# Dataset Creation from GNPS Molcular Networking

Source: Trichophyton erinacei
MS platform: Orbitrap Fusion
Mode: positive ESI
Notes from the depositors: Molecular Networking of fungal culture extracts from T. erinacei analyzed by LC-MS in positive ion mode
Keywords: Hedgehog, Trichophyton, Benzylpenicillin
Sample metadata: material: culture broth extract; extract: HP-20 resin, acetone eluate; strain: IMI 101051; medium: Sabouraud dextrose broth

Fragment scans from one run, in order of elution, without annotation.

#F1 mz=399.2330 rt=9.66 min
145.0091  0.05
173.0430  0.04
199.1371  0.11
227.1231  0.16
245.1061  0.04
258.1081  0.04
284.3061  0.05
286.0930  0.86
287.0521  0.07
353.1431  0.18
354.2390  0.06
371.2690  1.00
372.1781  0.05
381.2031  0.15

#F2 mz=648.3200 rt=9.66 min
345.0100  0.12
381.2961  0.10
439.2580  0.12
456.1880  0.43
457.0251  0.15
463.1081  0.12
474.9930  0.12
515.1531  0.14
533.0281  0.12
534.0710  0.23
535.3231  0.27
543.1650  0.19
551.1951  0.27
552.1840  0.15
572.4360  0.11
576.5370  0.11
579.1860  0.20
582.3091  0.31
600.1360  0.14
602.2770  0.13
603.1481  0.13
610.5820  0.12
612.2250  0.51
613.0990  0.13
615.1860  0.12
619.1940  0.28
620.2090  0.71
621.2010  0.30
623.1260  0.18
626.1921  0.11
629.3080  0.91
630.3771  1.00
631.3000  0.53
632.1951  0.16
638.5201  0.10
639.3340  0.24

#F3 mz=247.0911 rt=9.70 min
167.1071  0.23
185.1520  0.04
195.1440  0.07
219.1050  1.00
220.0941  0.23

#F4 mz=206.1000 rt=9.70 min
179.9581  0.18
190.0260  0.16
190.9630  0.24
199.1530  0.11
201.0950  0.43
202.1491  0.56
203.1270  0.21
206.1040  1.00

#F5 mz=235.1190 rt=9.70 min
206.1241  0.22
207.1010  1.00
208.0441  0.22
219.0861  0.12
220.0581  0.03
229.1141  0.04
229.9871  0.03

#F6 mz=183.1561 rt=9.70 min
70.0361  0.07
127.0531  0.13
138.0931  1.00
138.9851  0.06
155.1451  0.96
156.1090  0.06

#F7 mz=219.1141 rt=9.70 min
167.9960  0.03
191.1220  0.03
192.2300  0.04
206.2430  0.04
212.8700  0.15
214.1111  0.32
215.0421  0.46
216.0901  1.00
217.0440  0.08

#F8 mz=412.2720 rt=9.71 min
271.0970  0.04
299.1441  0.22
367.2050  0.08
384.2580  1.00
385.1960  0.12
394.2711  0.10

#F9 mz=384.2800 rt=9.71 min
188.0821  0.07
197.1990  0.04
211.0741  0.06
239.2041  0.16
271.1901  0.20
272.0961  0.04
299.1920  0.30
310.2461  0.41
311.1761  0.07
339.2331  0.09
366.2851  0.17
367.2201  1.00
368.1421  0.17

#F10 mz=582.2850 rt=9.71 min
295.9411  0.08
303.1451  0.14
303.9331  0.10
311.1520  0.06
317.9850  0.07
339.1060  0.09
340.8881  0.07
372.2811  0.13
373.0300  0.07
394.4250  0.08
437.2650  0.08
439.0020  0.08
452.1320  0.11
467.3031  0.07
468.1470  0.19
476.1441  0.07
493.1650  0.14
498.3600  0.07
507.8970  0.06
512.0760  0.08
517.2780  0.09
518.1921  0.07
521.8370  0.11
534.3660  0.06
535.3901  0.08
538.2200  0.15
546.0911  0.54
547.0430  0.23
551.5530  0.09
553.0630  0.07
554.2031  0.14
555.1310  0.08
563.1570  0.21
564.2380  1.00
565.2010  0.47
574.0010  0.10

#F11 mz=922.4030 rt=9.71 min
426.3361  0.04
441.2071  0.03
454.2331  0.06
455.2021  0.03
469.2041  0.13
470.2750  0.05
564.2601  0.05
582.2590  0.10
594.1711  0.07
624.3220  0.04
625.3961  0.03
635.2330  0.06
639.3160  0.08
653.3121  0.16
654.1860  0.03
695.3650  0.06
707.3301  0.11
723.3901  0.08
724.4120  0.06
752.3281  0.11
791.3791  0.05
794.3180  0.09
809.3340  0.14
810.3170  0.03
851.3181  0.03
877.4880  0.03
886.4141  0.06
894.4521  0.49
895.4581  0.15
904.3820  1.00
905.3660  0.37
906.1691  0.04

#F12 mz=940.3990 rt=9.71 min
424.2941  0.04
441.2161  0.11
451.2881  0.03
469.1701  0.24
470.2101  0.07
472.2050  0.13
483.2390  0.05
724.3671  0.37
725.3380  0.10
734.2971  0.16
735.3390  0.05
752.2991  1.00
753.3571  0.29
754.0621  0.05
922.4120  0.08

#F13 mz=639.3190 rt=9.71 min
311.1920  0.05
341.1351  0.05
370.1831  0.14
424.1970  0.08
425.0890  0.03
440.1100  0.04
441.1750  0.06
469.2341  0.05
483.2040  0.03
508.1281  0.06
510.2930  0.03
511.3371  0.08
526.2130  0.11
540.2170  0.06
550.1560  0.04
568.3190  0.04
611.2761  0.73
612.3251  0.15
621.2891  1.00
622.3000  0.23
623.3151  0.03

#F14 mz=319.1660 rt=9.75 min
109.0421  0.04
125.0791  0.03
153.0161  0.21
164.0921  0.33
165.0231  0.03
166.1371  0.27
167.0710  0.07
181.1011  0.12
194.1551  1.00
195.1310  0.13
209.1941  0.23
221.1420  0.11
222.1821  0.14
223.1131  0.06
235.1261  0.24
249.1301  0.04
251.0910  0.05
263.0730  0.06
291.1761  0.54
292.1201  0.12

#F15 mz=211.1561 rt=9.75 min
68.9581  0.05
70.0020  0.22
86.1041  0.98
138.1251  0.11
155.1941  0.24
183.2091  1.00
184.0861  0.09
194.1691  0.13

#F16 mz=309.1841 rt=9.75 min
165.1271  0.64
166.1331  0.08
212.1361  0.89
213.1770  0.11
233.1301  0.15
240.1031  0.04
253.0881  0.34
254.0241  0.07
281.1561  1.00
282.1271  0.16

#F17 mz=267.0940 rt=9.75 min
221.0780  0.09
238.1691  0.03
249.0661  1.00
250.0220  0.20
251.0131  0.07

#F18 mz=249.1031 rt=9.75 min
204.0791  0.07
206.0851  0.15
207.0891  0.04
219.0711  0.22
220.1031  0.54
221.1111  1.00
222.0991  0.60
231.0811  0.35
232.1131  0.26
233.0331  0.06
234.0350  0.28
235.0641  0.04
247.0571  0.08

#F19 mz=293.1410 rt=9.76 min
221.1011  0.04
231.0671  0.04
234.0931  0.17
247.1421  0.43
248.0911  1.00
249.0410  0.87
250.0041  0.18
265.1911  0.09
275.0710  0.22
276.0751  0.05

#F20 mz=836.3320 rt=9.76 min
286.1901  0.19
287.1440  0.04
341.1501  0.08
353.2180  0.07
381.2140  0.05
399.2080  1.00
400.1350  0.18
420.0820  0.04
438.2331  0.09
456.1600  0.52
457.1091  0.15
523.4001  0.04
551.3151  0.13
552.2280  0.05
579.2291  0.04
648.2610  0.05
664.2791  0.04
666.2621  0.67
667.2900  0.30
693.3320  0.03
703.2170  0.09
721.2450  0.30
722.3151  0.12
723.2261  0.09
724.3481  0.05
739.3340  0.06
740.3080  0.03
800.3310  0.06
818.3180  0.09
819.3831  0.04

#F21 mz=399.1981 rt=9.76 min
144.9741  0.05
171.0731  0.03
173.1060  0.09
199.0901  0.15
227.1471  0.21
245.1401  0.05
286.0911  1.00
286.9790  0.04
353.2910  0.18
354.1821  0.09
371.2191  0.92
372.2440  0.05
381.1260  0.26

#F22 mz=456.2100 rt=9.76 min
171.0670  0.12
248.1561  0.03
266.1561  0.07
284.1010  0.15
284.9871  0.05
286.1251  1.00
287.0361  0.18
341.1611  0.51
342.1080  0.09
399.0851  0.07
400.2161  0.04
420.0850  0.04
438.2501  0.31
439.1320  0.09

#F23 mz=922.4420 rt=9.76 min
441.2800  0.04
454.2791  0.05
469.2440  0.14
537.2781  0.06
564.2820  0.04
582.2820  0.07
594.2051  0.08
611.2541  0.05
621.3500  0.04
625.3630  0.05
635.4271  0.06
639.2330  0.09
641.2820  0.04
653.2640  0.13
695.3810  0.06
707.3380  0.10
708.3860  0.05
723.3300  0.06
724.3130  0.06
734.2650  0.05
752.3231  0.13
753.3840  0.03
791.3760  0.10
792.2770  0.04
794.4001  0.14
795.2831  0.05
809.3521  0.19
810.3301  0.05
834.5100  0.05
886.4480  0.03
893.5161  0.04
894.4301  0.58
895.4561  0.23
904.3930  1.00
905.3990  0.41
906.1410  0.03

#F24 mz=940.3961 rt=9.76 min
412.1701  0.04
424.2610  0.05
441.1800  0.04
469.1481  0.24
470.2270  0.05
472.1641  0.19
483.1341  0.05
537.3180  0.03
621.2021  0.04
624.2930  0.06
639.2000  0.07
724.3271  0.25
725.3400  0.11
733.7321  0.03
734.3550  0.15
735.3701  0.04
752.3450  1.00
753.3600  0.35
922.2510  0.04

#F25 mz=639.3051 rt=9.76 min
270.1801  0.04
341.1831  0.06
342.2100  0.06
370.2731  0.11
440.1470  0.03
469.2910  0.08
472.1070  0.03
483.1640  0.04
484.3540  0.03
508.2870  0.06
511.2291  0.07
526.2290  0.08
527.1981  0.03
568.2971  0.09
594.2330  0.03
611.3151  0.80
612.2770  0.29
621.2900  1.00
622.1930  0.22

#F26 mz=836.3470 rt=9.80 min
286.1350  0.10
341.0740  0.11
353.1891  0.09
381.1951  0.05
382.3030  0.03
399.2071  1.00
400.2031  0.18
420.2200  0.03
438.2910  0.13
439.1690  0.03
456.1901  0.61
457.1371  0.10
523.2720  0.05
551.2280  0.29
552.1880  0.06
648.1940  0.04
666.2991  0.40
667.2730  0.18
703.2960  0.05
704.2460  0.04
721.2650  0.36
722.3571  0.12
723.3260  0.16
739.2520  0.11
740.1200  0.04
761.3620  0.04
790.3821  0.04
808.2790  0.04
818.3571  0.09
819.3621  0.05

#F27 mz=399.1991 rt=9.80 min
126.9651  0.03
145.0100  0.06
171.0220  0.04
173.1010  0.05
199.1221  0.20
200.2321  0.03
227.1790  0.23
241.2180  0.04
258.0070  0.03
284.0521  0.04
285.3141  0.07
286.1261  0.92
287.0581  0.06
353.3221  0.17
354.2531  0.09
363.1851  0.05
371.2021  1.00
381.1861  0.25

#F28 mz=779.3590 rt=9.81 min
268.0360  0.06
286.0150  0.06
323.1040  0.09
353.2621  0.18
381.0771  0.46
382.1770  0.07
398.1770  0.12
450.3250  0.13
466.1360  0.10
494.2901  0.65
495.3891  0.24
512.2620  0.13
551.1570  0.13
562.4171  0.10
591.3270  0.23
592.4481  0.09
593.3910  0.11
607.2890  0.07
609.3401  0.42
621.5961  0.06
632.0350  0.06
648.3340  0.24
666.4330  0.43
667.3361  0.08
670.0270  0.08
677.3680  0.07
683.6590  0.07
687.1540  0.08
693.3071  0.06
704.3690  0.61
734.3460  0.15
744.3641  0.07
751.2930  1.00
752.4661  0.54
761.2841  0.99
762.2791  0.44

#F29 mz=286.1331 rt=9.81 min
116.0951  0.64
117.0301  0.05
143.1001  0.17
171.0521  1.00
171.9501  0.11
173.0711  0.33
189.1050  0.06

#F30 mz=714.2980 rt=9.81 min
288.1050  0.11
364.2500  0.19
387.2621  0.09
402.0920  0.11
473.7581  0.15
504.9910  0.07
516.1531  0.14
526.1230  0.14
527.2441  0.11
528.0161  0.09
535.2900  0.07
549.9731  0.13
583.0700  0.07
584.0201  0.11
586.2960  0.09
597.5370  0.07
599.3060  0.65
600.1160  0.22
617.3160  0.13
626.0660  0.07
630.5151  0.11
644.2690  0.07
651.1801  0.14
668.4050  0.12
677.1481  0.13
678.2720  0.26
681.2261  0.07
686.6130  0.13
687.3580  0.07
693.1940  0.08
695.2590  0.53
696.2430  1.00
697.2861  0.36
698.3221  0.17
704.9041  0.19
705.8330  0.11

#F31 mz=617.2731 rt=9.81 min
188.9480  0.04
288.1601  0.06
290.1610  0.05
350.4190  0.09
351.1730  0.03
373.0730  0.03
377.2100  0.03
401.0560  0.10
402.3030  0.05
403.0860  0.03
408.0321  0.06
419.0740  0.07
422.0981  0.04
425.1310  0.08
431.0140  0.04
440.1810  0.04
447.2060  0.15
452.3661  0.16
453.1350  0.04
487.2821  0.07
488.1561  0.20
503.5040  0.04
505.1200  0.04
514.0520  0.05
515.1440  0.05
541.2130  0.05
542.3200  0.10
543.0801  0.08
545.0480  0.04
571.1340  0.09
572.1700  0.06
589.1940  1.00
590.2040  0.21
591.9581  0.04
599.2740  0.60
600.2060  0.36

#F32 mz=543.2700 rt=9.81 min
188.0620  0.15
195.0281  0.11
239.0900  0.11
261.0521  0.10
288.0820  0.10
301.0821  0.08
327.1360  0.09
331.1571  0.09
349.1381  0.12
357.1420  0.09
379.0261  0.09
393.3841  0.16
396.1490  0.08
412.1970  0.08
426.1040  0.08
429.0920  0.10
430.3291  0.20
434.1241  0.10
437.1601  0.11
455.0730  0.35
470.2961  0.12
471.0591  0.13
472.1920  0.38
477.0670  0.24
498.1580  0.25
499.2050  0.34
500.3101  0.25
507.2131  0.52
509.0881  0.08
515.1310  1.00
516.3000  0.22
523.2521  0.09
524.1700  0.28
525.1610  0.68
526.1421  0.35
528.7510  0.09

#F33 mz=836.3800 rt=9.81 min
286.1541  0.22
341.1391  0.16
353.1490  0.04
381.1651  0.08
399.1611  1.00
400.1471  0.15
438.2290  0.06
456.1371  0.59
457.3461  0.11
477.1721  0.03
482.1090  0.03
523.1820  0.04
551.3801  0.19
589.3580  0.04
600.3460  0.04
610.2060  0.03
666.2120  0.71
667.2350  0.19
689.1470  0.05
703.3820  0.15
716.3780  0.03
719.1021  0.04
721.3571  0.55
722.1730  0.13
737.0201  0.05
739.2361  0.16
740.2780  0.05
766.4680  0.03
801.3880  0.03
807.3770  0.04
809.3520  0.08
817.1430  0.03
818.2110  0.05
819.3320  0.04

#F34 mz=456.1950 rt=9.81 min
143.0501  0.07
170.9620  0.03
173.0760  0.04
266.2171  0.04
284.1100  0.05
284.9920  0.08
286.0920  0.95
286.9371  0.13
341.1351  1.00
342.2031  0.11
343.1641  0.08
385.1270  0.03
386.4090  0.04
398.2780  0.05
399.1341  0.32
410.1350  0.03
427.1620  0.10
428.2241  0.08
429.2071  0.09
438.2200  0.41
442.1510  0.03

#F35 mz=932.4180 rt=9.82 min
382.1991  0.07
410.2141  0.03
495.1931  1.00
496.2400  0.24
523.1600  0.03
533.1700  0.03
534.2590  0.04
535.1420  0.04
551.3100  0.08
552.1981  0.50
553.1860  0.17
608.2380  0.04
676.4120  0.03
693.3070  0.05
703.2150  0.10
704.2061  0.05
721.3030  0.31
722.2770  0.13
762.3110  0.44
763.2961  0.12
818.0341  0.04
819.2581  0.14
896.2021  0.05
913.7671  0.03
914.4130  0.11
915.3610  0.05

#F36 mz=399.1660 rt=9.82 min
173.0701  0.04
227.1970  0.11
286.1871  0.78
353.2090  0.07
354.1371  0.06
371.2171  1.00
381.2130  0.09

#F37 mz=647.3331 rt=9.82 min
289.9540  0.10
414.3560  0.11
442.4120  0.10
449.3501  0.13
456.2801  0.17
462.1171  0.11
517.2151  0.12
533.0920  0.10
538.4550  0.12
545.1910  0.12
548.1600  0.13
563.6291  0.10
574.5760  0.15
575.2031  0.11
578.1410  0.10
579.3231  0.15
580.4670  0.23
582.2180  0.19
584.6570  0.09
589.8411  0.21
600.9900  0.15
602.2560  0.21
604.2830  0.11
610.1140  0.20
611.1860  0.33
612.2451  0.21
616.1760  0.11
617.2141  0.11
618.1330  0.13
619.0400  0.11
620.2460  0.68
628.2271  0.36
629.2971  0.97
630.1851  1.00
637.4351  0.15
638.7281  0.12

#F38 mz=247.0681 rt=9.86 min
167.0771  0.30
185.0261  0.05
194.9961  0.08
206.1261  0.05
219.1161  1.00
220.0450  0.33
221.0701  0.07
228.9161  0.05

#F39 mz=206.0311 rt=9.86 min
160.9610  0.67
177.0050  0.66
179.1570  1.00
181.1270  0.66

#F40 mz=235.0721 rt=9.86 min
192.1470  0.06
192.9780  0.05
204.1671  0.06
206.1321  0.15
207.0491  1.00
208.1601  0.08
216.9021  0.04
220.9930  0.04
231.0250  0.04
